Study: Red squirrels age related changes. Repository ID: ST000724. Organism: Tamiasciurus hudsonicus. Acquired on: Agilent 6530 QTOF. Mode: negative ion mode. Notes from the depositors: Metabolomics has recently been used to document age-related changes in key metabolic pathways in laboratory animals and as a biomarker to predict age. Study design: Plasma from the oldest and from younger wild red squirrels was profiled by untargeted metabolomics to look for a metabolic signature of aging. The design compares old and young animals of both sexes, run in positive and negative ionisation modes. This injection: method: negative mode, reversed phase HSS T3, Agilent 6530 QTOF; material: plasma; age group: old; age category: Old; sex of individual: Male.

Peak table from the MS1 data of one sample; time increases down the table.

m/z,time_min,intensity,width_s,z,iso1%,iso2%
577.227,11.75,1.1e4,5,1,29,16
567.197,11.75,4.0e3,5,1,32,45
645.211,11.75,2.1e3,6,1,36,-
175.022,11.79,1.8e3,24,-,-,-
341.124,11.81,3.3e3,17,1,28,-
199.097,11.84,7.3e3,6,1,14,-
203.128,11.84,3.0e3,6,-,-,-
175.022,11.86,1.7e3,12,-,-,-
423.129,11.87,1.7e3,6,1,25,-
159.102,11.91,1.0e4,5,1,11,-
219.846,11.92,1.7e3,41,-,-,-
345.155,11.93,6.4e3,6,1,24,-
539.216,11.98,5.9e3,6,1,26,-
245.138,11.98,2.3e3,11,-,-,-
545.258,11.98,2.2e3,5,1,35,-
615.209,11.98,1.9e3,6,1,38,-
280.098,11.99,1.8e3,9,-,-,-
296.110,11.99,1.7e3,8,2,44,-
423.201,11.99,1.7e3,6,-,-,-
701.266,11.99,1.7e3,8,-,-,-
543.245,12.00,1.7e3,6,1,28,-
273.170,12.00,2.0e3,6,-,-,-
413.173,12.01,1.8e3,6,1,28,55
243.123,12.02,5.3e3,10,1,20,-
360.148,12.02,1.7e3,3,-,-,-
199.097,12.05,7.6e3,6,-,-,-
373.150,12.05,7.2e3,5,1,23,-
457.112,12.06,8.1e3,5,1,27,7
405.177,12.07,4.7e3,5,1,22,-
447.084,12.07,3.8e3,5,1,24,46
411.110,12.07,3.0e3,5,1,26,-
262.071,12.07,1.9e3,8,-,-,-
553.265,12.09,2.5e3,4,1,21,-
347.151,12.10,4.4e3,5,1,21,-
499.255,12.12,1.9e3,5,1,35,-
251.061,12.13,1.9e3,5,-,-,-
280.944,12.14,3.2e3,6,-,-,-
561.205,12.14,2.5e3,20,-,-,-
224.061,12.14,2.3e3,6,-,-,-
401.124,12.14,2.2e3,4,-,-,-
